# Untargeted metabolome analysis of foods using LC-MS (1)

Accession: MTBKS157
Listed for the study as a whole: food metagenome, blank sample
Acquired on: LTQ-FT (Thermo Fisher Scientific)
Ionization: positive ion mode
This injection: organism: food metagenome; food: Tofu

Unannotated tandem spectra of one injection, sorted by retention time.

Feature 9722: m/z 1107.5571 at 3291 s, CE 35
(909.908 100)
(1090.750 48)
(961.330 38)
(1093.466 29)
(564.204 19)
(457.388 11)
(1048.785 10)
(945.178 8)
(911.041 8)

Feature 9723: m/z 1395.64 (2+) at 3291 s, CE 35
(1975.055 100)
(1963.928 51)
(1943.093 48)
(1993.957 45)
(1926.573 32)
(1925.473 23)
(1983.249 21)
(1914.311 21)
(1998.471 16)
(1995.991 15)
(1933.772 14)
(1815.806 13)
(1981.439 12)
(1999.420 11)
(1782.961 11)
(1953.424 10)
(1946.428 10)
(1997.375 10)
(1960.906 9)
(1863.225 8)
(1991.394 7)
(1973.008 7)
(1955.387 6)
(1934.470 6)
(1982.490 6)
(1913.194 6)
(1976.146 5)
(1704.530 5)

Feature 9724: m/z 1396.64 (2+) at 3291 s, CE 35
(1984.572 100)
(1944.101 19)
(1878.411 19)
(1941.832 10)
(1896.173 8)
(1913.192 6)
(1882.748 6)
(1996.645 6)
(1955.572 5)
(1979.308 5)
(1944.970 4)

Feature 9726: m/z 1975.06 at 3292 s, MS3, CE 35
(1963.587 100)
(1969.932 83)
(1933.486 80)
(1961.560 71)
(1952.134 62)
(1968.315 51)
(1941.266 41)
(1959.494 23)
(1869.917 22)
(1934.498 22)
(1920.885 21)
(1949.149 19)
(1955.401 18)
(1779.765 16)
(1945.210 11)
(1965.848 10)
(1943.496 9)
(1914.000 8)
(1910.432 8)
(1819.633 6)
(1898.967 6)
(1928.581 6)
(1940.090 6)
(1971.158 5)
(1907.819 5)
(1892.483 5)
(1912.839 5)
(1954.670 4)

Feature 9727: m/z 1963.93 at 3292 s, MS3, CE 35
(1920.346 100)
(1960.355 26)
(1905.710 14)
(1959.291 7)
(1875.640 6)
(1894.120 6)
(1944.876 5)
(1948.156 5)
(1828.132 4)
(1896.682 4)

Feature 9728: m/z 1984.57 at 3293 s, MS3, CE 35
(1937.638 100)
(1897.645 47)
(1970.765 31)
(1970.034 28)
(1948.711 26)
(1938.801 18)
(1925.526 18)
(1955.009 15)
(1890.942 14)
(1946.910 14)
(1952.060 13)
(1928.498 11)
(1973.447 10)
(1971.768 9)
(1944.593 9)
(1830.468 9)
(1974.268 8)
(1961.465 7)
(1981.845 7)
(1921.000 6)
(1862.978 5)
(1929.997 5)
(1957.889 4)

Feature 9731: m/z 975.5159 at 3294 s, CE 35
(942.352 100)
(634.156 38)
(814.524 35)
(440.210 21)
(758.961 20)
(363.344 12)
(952.683 12)
(810.639 9)
(959.541 7)

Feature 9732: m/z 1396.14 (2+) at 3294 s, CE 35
(1941.674 100)
(1967.462 89)
(1979.730 78)
(1966.516 71)
(1999.455 52)
(1832.456 44)
(1937.664 36)
(1942.758 35)
(1972.335 31)
(1929.283 30)
(1987.247 27)
(1994.083 23)
(1901.273 22)
(1960.064 18)
(1949.903 16)
(1923.799 15)
(1852.502 14)
(1983.534 13)
(1954.101 12)
(1995.531 11)
(1898.226 11)
(1918.060 11)
(1931.534 10)
(1957.406 9)
(1915.124 9)
(1947.818 8)
(1822.598 8)
(1889.219 7)

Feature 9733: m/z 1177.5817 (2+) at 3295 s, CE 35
(1974.548 100)
(1986.687 79)
(1952.581 64)
(1982.412 61)
(1984.878 49)
(1948.304 43)
(1981.238 41)
(1953.476 39)
(1996.064 27)
(1781.457 24)
(1999.825 22)
(1904.873 20)
(1964.723 20)
(1939.162 18)
(1963.443 18)
(1972.204 17)
(1906.234 16)
(1896.702 14)
(1998.460 13)
(1970.439 12)
(1891.271 12)
(1907.366 11)
(1959.394 10)
(1997.635 9)
(1990.933 9)
(1980.565 9)
(1923.616 9)
(1922.901 9)

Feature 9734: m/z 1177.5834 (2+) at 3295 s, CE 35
(1950.917 100)
(1984.920 83)
(1870.904 71)
(1999.625 56)
(1995.458 39)
(1996.368 28)
(1933.341 26)
(1975.033 23)
(1918.525 23)
(1978.146 23)
(1997.000 20)
(1928.406 20)
(1922.812 19)
(1994.532 19)
(1890.038 15)
(1998.391 14)
(1958.978 12)
(1925.101 12)
(1885.748 12)
(1981.658 12)
(1840.203 10)
(1830.795 10)
(1979.224 10)
(1930.074 10)
(1985.966 8)
(1860.569 8)
(1992.984 7)
(1951.816 7)

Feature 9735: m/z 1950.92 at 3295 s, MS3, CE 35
(1899.071 100)
(1947.258 48)
(1926.684 40)
(1922.805 34)
(1942.444 30)
(1939.502 29)
(1904.480 23)
(1938.563 23)
(1912.216 19)
(1833.665 16)
(1856.091 16)
(1885.580 16)
(1806.652 16)
(1897.903 16)
(1933.416 15)
(1908.518 15)
(1889.662 13)
(1831.695 13)
(1872.634 12)
(1867.560 12)
(1929.446 12)
(1941.491 11)
(1796.009 11)
(1945.010 10)
(1873.617 10)
(1931.328 9)
(1510.787 9)
(1895.421 9)

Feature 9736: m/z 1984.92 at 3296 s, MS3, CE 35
(1916.498 100)
(1980.172 90)
(1867.529 75)
(1949.244 46)
(1950.350 28)
(1952.442 26)
(1970.708 18)
(1958.918 17)
(1929.185 17)
(1981.670 17)
(1978.398 15)
(1865.522 13)
(1924.777 13)
(1975.598 12)
(1804.315 11)
(1959.801 9)
(1961.232 9)
(1813.958 9)
(1974.685 8)
(1915.109 8)
(1954.312 7)
(1939.411 6)
(1953.102 5)
(1839.693 5)
(1924.027 5)
(1908.088 5)
(1966.818 4)
(1888.098 4)

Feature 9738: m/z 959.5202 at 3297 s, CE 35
(813.259 100)
(457.246 55)
(615.310 49)
(633.069 26)
(597.123 20)
(439.270 18)
(797.136 15)
(927.076 11)
(779.399 10)
(579.488 10)
(940.989 10)
(675.309 9)
(651.198 9)
(616.333 9)
(901.489 9)
(783.201 9)
(814.373 7)
(621.388 7)
(746.399 7)
(873.536 6)
(909.129 6)
(633.957 5)
(707.255 4)

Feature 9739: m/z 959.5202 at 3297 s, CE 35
(797.594 100)
(814.349 77)
(794.408 71)
(617.473 50)
(943.194 42)
(616.182 41)
(451.030 27)
(359.064 27)
(800.167 23)
(899.426 18)

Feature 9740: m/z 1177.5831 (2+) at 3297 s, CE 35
(1982.433 100)
(1983.618 81)
(1994.937 66)
(1998.686 40)
(1990.421 30)
(1946.125 24)
(1955.843 23)
(1961.352 18)
(1979.588 13)
(1969.561 12)
(1878.775 11)
(1999.632 11)
(1995.781 11)
(1966.307 10)
(1916.745 10)
(1985.445 9)
(1868.016 8)
(1736.861 8)
(1875.028 7)
(1926.220 6)
(1981.316 6)
(1876.019 6)
(1989.132 6)
(1986.948 6)
(1918.585 6)
(1996.975 6)
(1954.409 5)
(1936.450 5)

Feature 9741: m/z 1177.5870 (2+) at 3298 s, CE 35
(1997.754 100)
(1996.665 81)
(1989.456 68)
(1990.667 45)
(1954.262 34)
(1984.839 27)
(1942.871 25)
(1956.826 21)
(1999.894 16)
(1995.218 15)
(1953.119 13)
(1985.879 13)
(1968.456 12)
(1963.589 12)
(1977.033 11)
(1927.944 10)
(1992.963 8)
(1913.486 8)
(1975.226 8)
(1906.944 7)
(1919.237 6)
(1983.683 6)
(1979.949 5)
(1988.066 5)
(1889.953 5)
(1970.653 4)
(1957.886 4)
(1939.833 4)

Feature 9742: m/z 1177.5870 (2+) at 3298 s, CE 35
(1983.250 100)
(1984.902 85)
(1999.914 73)
(1947.891 63)
(1994.579 58)
(1969.517 24)
(1997.290 23)
(1974.264 23)
(1972.032 19)
(1981.622 17)
(1998.051 17)
(1890.593 13)
(1901.632 12)
(1950.581 12)
(1959.090 9)
(1958.379 9)
(1949.341 8)
(1978.397 7)
(1966.590 6)
(1774.304 6)
(1872.080 5)
(1996.503 5)
(1964.477 4)
(1911.679 4)
(1907.594 4)
(1945.483 4)

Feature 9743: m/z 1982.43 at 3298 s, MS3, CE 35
(1971.580 100)
(1953.654 32)
(1975.394 32)
(1891.605 28)
(1969.413 27)
(1977.882 24)
(1943.829 21)
(1919.431 18)
(1962.013 17)
(1954.661 15)
(1924.385 10)
(1911.702 10)
(1940.749 10)
(1976.717 9)
(1884.933 9)
(1922.472 9)
(1859.392 9)
(1948.028 7)
(1956.241 7)
(1877.492 7)
(1938.188 7)
(1825.649 7)
(1974.142 6)
(1827.485 6)
(1959.973 5)
(1811.006 5)
(1852.598 5)

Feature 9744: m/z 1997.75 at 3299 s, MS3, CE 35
(1983.992 100)
(1995.338 62)
(1805.417 22)
(1933.656 21)
(1922.094 21)
(1994.304 19)
(1965.972 14)
(1966.902 12)
(1958.008 12)
(1979.704 11)
(1987.866 10)
(1963.802 9)
(1886.740 9)
(1975.207 8)
(1967.835 6)
(1949.443 6)
(1982.921 6)
(1971.081 6)
(1972.708 5)
(1940.309 5)
(1929.787 5)
(1943.161 5)
(1968.911 5)
(1941.252 4)

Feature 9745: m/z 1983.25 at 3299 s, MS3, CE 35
(1955.258 100)
(1918.902 41)
(1898.142 39)
(1956.448 34)
(1952.198 30)
(1943.664 29)
(1983.261 27)
(1977.084 19)
(1980.577 16)
(1963.692 15)
(1942.875 12)
(1933.472 11)
(1959.502 9)
(1957.410 9)
(1927.700 8)
(1968.271 8)
(1916.788 7)
(1891.071 7)
(1969.327 7)
(1904.369 6)
(1973.752 6)
(1975.819 5)
(1878.203 5)
(1961.491 5)
(1941.066 5)
(1945.687 5)
(1893.392 4)

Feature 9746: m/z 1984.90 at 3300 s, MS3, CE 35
(1939.056 100)
(1973.428 52)
(1966.265 33)
(1963.325 28)
(1952.513 19)
(1981.555 18)
(1960.801 17)
(1867.869 13)
(1976.904 12)
(1976.057 11)
(1884.526 9)
(1964.651 9)
(1918.867 9)
(1957.849 7)
(1825.392 5)
(1967.219 5)
(1869.888 5)
(1982.893 4)

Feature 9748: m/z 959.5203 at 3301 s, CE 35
(813.282 100)
(615.227 40)
(633.006 35)
(457.274 34)
(597.393 24)
(439.413 18)
(421.385 9)
(621.205 8)
(650.950 7)
(579.420 5)
(796.881 5)

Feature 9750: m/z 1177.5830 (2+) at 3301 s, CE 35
(1974.180 100)
(1955.551 20)
(1968.137 20)
(1951.556 17)
(1972.881 15)
(1992.895 12)
(1994.461 11)
(1995.899 11)
(1889.844 10)
(1997.366 10)
(1991.764 10)
(1920.424 9)
(1914.914 8)
(1983.052 7)
(1971.965 6)
(1967.074 6)
(1980.047 6)
(1949.112 4)

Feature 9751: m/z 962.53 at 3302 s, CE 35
(633.107 100)
(929.044 80)
(946.154 27)
(474.175 20)
(915.445 12)
(931.498 9)

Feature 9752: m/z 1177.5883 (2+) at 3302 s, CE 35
(1984.734 100)
(1999.643 76)
(1962.181 74)
(1940.201 66)
(1993.118 57)
(1976.864 39)
(1991.449 38)
(1962.900 38)
(1981.509 33)
(1978.815 31)
(1998.228 30)
(1893.748 26)
(1805.109 26)
(1914.955 24)
(1985.493 23)
(1943.780 21)
(1927.468 17)
(1859.318 15)
(1995.776 15)
(1873.099 14)
(1923.261 12)
(1916.946 12)
(1970.190 12)
(1931.800 12)
(1089.895 11)
(1960.898 11)
(1913.927 10)
(1972.064 10)

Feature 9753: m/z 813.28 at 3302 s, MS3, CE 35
(615.250 100)
(457.172 95)
(421.582 60)
(439.476 53)
(597.524 49)
(285.493 16)
(633.471 12)
(471.472 12)
(311.402 11)
(585.565 11)
(409.447 10)
(381.245 8)
(441.612 8)
(247.142 7)
(474.806 7)
(596.862 6)

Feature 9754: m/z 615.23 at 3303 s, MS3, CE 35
(298.343 100)
(246.967 40)
(594.816 24)

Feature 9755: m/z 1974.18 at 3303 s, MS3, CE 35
(1961.742 100)
(1956.206 66)
(1939.785 54)
(1897.529 49)
(1855.757 46)
(1944.125 35)
(1935.997 23)
(1818.329 16)
(1907.434 16)
(1844.837 11)
(1828.646 11)
(1929.465 11)
(1960.637 10)
(1898.500 10)
(1820.650 9)
(1899.592 9)
(1892.613 8)
(1953.255 7)
(1955.349 7)
(1970.316 7)
(1821.918 6)
(1903.812 6)
(1849.099 5)
(1938.422 4)
(1876.183 4)
(1971.549 4)
(1837.659 4)

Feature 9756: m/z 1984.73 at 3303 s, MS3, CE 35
(1982.457 100)
(1844.485 38)
(1966.361 31)
(1971.739 30)
(1921.973 29)
(1765.910 28)
(1933.218 16)
(1978.664 16)
(1874.186 15)
(1962.557 14)
(1968.522 14)
(1954.538 14)
(1959.292 13)
(1946.593 13)
(1839.310 13)
(1964.781 13)
(1961.706 13)
(1915.034 12)
(1861.723 11)
(1900.190 11)
(1876.692 11)
(1917.934 11)
(1955.382 10)
(1980.905 9)
(1923.496 8)
(1867.865 8)
(1941.557 7)
(1881.665 7)

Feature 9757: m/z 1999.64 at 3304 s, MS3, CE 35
(1984.713 100)
(1996.258 95)
(1986.082 73)
(1982.340 32)
(1949.323 30)
(1989.094 23)
(1932.150 16)
(1988.395 15)
(1834.478 15)
(1917.824 15)
(1997.820 14)
(1973.566 12)
(1968.010 11)
(1899.005 11)
(1946.818 10)
(1927.672 10)
(1808.347 10)
(1961.860 10)
(1817.023 10)
(1978.160 7)
(1979.519 7)
(1971.914 7)
(1954.176 7)
(1992.575 7)
(1933.316 6)
(1885.521 6)
(1773.027 5)
(1920.939 5)
